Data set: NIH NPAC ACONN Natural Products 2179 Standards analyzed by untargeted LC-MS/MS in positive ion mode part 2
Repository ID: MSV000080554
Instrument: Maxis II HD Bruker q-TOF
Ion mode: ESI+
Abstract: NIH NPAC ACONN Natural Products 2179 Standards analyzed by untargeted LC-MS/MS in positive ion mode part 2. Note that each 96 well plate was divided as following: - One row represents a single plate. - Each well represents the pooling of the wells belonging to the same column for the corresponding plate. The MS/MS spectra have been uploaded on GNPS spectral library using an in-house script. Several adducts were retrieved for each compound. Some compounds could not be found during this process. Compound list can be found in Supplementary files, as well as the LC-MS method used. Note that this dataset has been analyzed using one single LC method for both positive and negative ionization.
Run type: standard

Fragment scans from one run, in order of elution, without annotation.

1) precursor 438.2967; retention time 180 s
70.065   23 | 83.050   5 | 86.096   29 | 98.020   5 | 131.034   4 | 150.950   7 | 168.963   6 | 170.184   3 | 184.134   51 | 185.138   7 | 187.112   4 | 198.964   3 | 212.130   100 | 213.135   7 | 243.062   3 | 255.095   6 | 257.032   5 | 273.055   6 | 300.113   4 | 325.223   7 | 415.092   4 | 438.295   21

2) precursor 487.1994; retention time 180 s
85.028   7 | 85.063   4 | 99.043   8 | 102.110   5 | 109.029   6 | 113.005   4 | 119.088   14 | 123.045   5 | 128.043   5 | 131.079   4 | 137.097   12 | 143.082   4 | 155.021   5 | 155.053   7 | 165.088   7 | 183.102   100 | 184.104   5 | 189.024   11 | 201.126   4 | 202.141   4 | 215.072   13 | 409.162   8

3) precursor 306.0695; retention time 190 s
79.020   28 | 103.055   9 | 107.050   5 | 131.055   6 | 135.085   6 | 163.075   26 | 191.069   38 | 209.084   6 | 222.022   6 | 239.020   7 | 240.029   16 | 247.028   23 | 248.032   6 | 250.015   12 | 255.055   9 | 265.039   63 | 268.025   11 | 269.027   10 | 283.050   100 | 284.055   11 | 301.062   56 | 302.067   6

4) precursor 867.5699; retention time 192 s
119.085   36 | 149.060   15 | 173.100   18 | 181.049   46 | 211.149   27 | 225.164   21 | 235.147   29 | 253.159   43 | 267.174   20 | 314.250   37 | 324.237   16 | 338.248   22 | 341.249   12 | 348.233   38 | 366.245   100 | 367.250   46 | 384.256   96 | 385.256   21 | 398.269   27 | 416.281   69 | 417.281   15 | 434.293   23

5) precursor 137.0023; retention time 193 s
77.987   12 | 86.003   15 | 86.103   2 | 86.966   2 | 86.993   71 | 88.000   3 | 95.009   100 | 95.085   2 | 95.122   2 | 95.999   72 | 97.005   7 | 100.934   2 | 100.979   2 | 102.949   2 | 104.014   34 | 105.017   3 | 108.980   2 | 116.005   25 | 116.986   2 | 120.965   5 | 125.010   7 | 134.978   2

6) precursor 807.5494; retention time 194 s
138.091   6 | 147.117   3 | 166.086   4 | 169.100   1 | 187.148   5 | 194.118   3 | 211.149   3 | 229.158   2 | 247.171   1 | 280.169   1 | 298.183   1 | 310.216   1 | 350.248   8 | 351.251   2 | 368.260   20 | 369.262   4 | 386.271   23 | 387.274   5 | 404.281   100 | 405.284   21 | 406.289   2

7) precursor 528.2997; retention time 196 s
119.085   42 | 133.101   21 | 162.097   22 | 171.116   21 | 174.094   23 | 183.118   21 | 185.096   22 | 218.152   46 | 227.143   23 | 230.156   26 | 267.174   28 | 269.155   31 | 314.248   95 | 366.242   34 | 382.244   51 | 384.255   51 | 398.270   29 | 400.250   100 | 401.255   30 | 416.280   47 | 432.279   34 | 450.287   34

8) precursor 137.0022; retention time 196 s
76.998   6 | 77.987   17 | 86.004   33 | 86.993   54 | 87.997   5 | 95.009   100 | 95.975   4 | 95.998   67 | 97.009   2 | 100.005   4 | 100.979   3 | 102.953   3 | 104.012   25 | 105.005   3 | 106.996   2 | 107.988   3 | 108.009   4 | 108.979   3 | 116.005   16 | 116.994   4 | 119.920   3 | 125.012   8

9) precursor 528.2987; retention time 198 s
85.027   62 | 119.085   96 | 159.116   37 | 162.096   45 | 171.116   34 | 183.118   35 | 185.094   50 | 220.129   40 | 230.152   34 | 235.145   32 | 239.145   34 | 253.155   48 | 276.156   34 | 314.248   98 | 366.245   67 | 382.241   43 | 384.256   66 | 389.222   100 | 399.027   36 | 400.249   87 | 416.279   61 | 432.281   49

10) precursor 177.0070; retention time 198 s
76.999   2 | 86.004   32 | 86.996   18 | 87.996   5 | 88.998   3 | 95.009   100 | 96.007   35 | 97.006   4 | 104.014   57 | 105.016   5 | 107.003   4 | 107.997   4 | 108.995   8 | 109.992   4 | 116.005   19 | 117.004   19 | 118.000   12 | 118.996   4 | 125.011   6 | 126.009   12 | 138.001   3 | 147.003   6

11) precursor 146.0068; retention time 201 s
70.959   34 | 71.926   22 | 73.938   21 | 86.002   79 | 86.992   86 | 90.951   100 | 95.009   52 | 96.000   60 | 97.116   23 | 104.013   22 | 105.004   24 | 107.983   18 | 115.974   17 | 116.005   20 | 116.061   14 | 117.058   23 | 127.060   14 | 129.996   25 | 130.869   13 | 134.917   63 | 135.932   26 | 138.933   32

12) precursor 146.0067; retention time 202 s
70.956   12 | 71.956   10 | 76.999   15 | 78.013   10 | 86.004   23 | 90.934   12 | 90.948   29 | 95.008   100 | 95.994   22 | 102.955   6 | 104.002   14 | 104.016   30 | 108.963   14 | 114.915   11 | 116.908   10 | 116.983   21 | 118.947   15 | 118.975   8 | 125.961   9 | 129.912   10 | 134.922   63 | 135.916   18
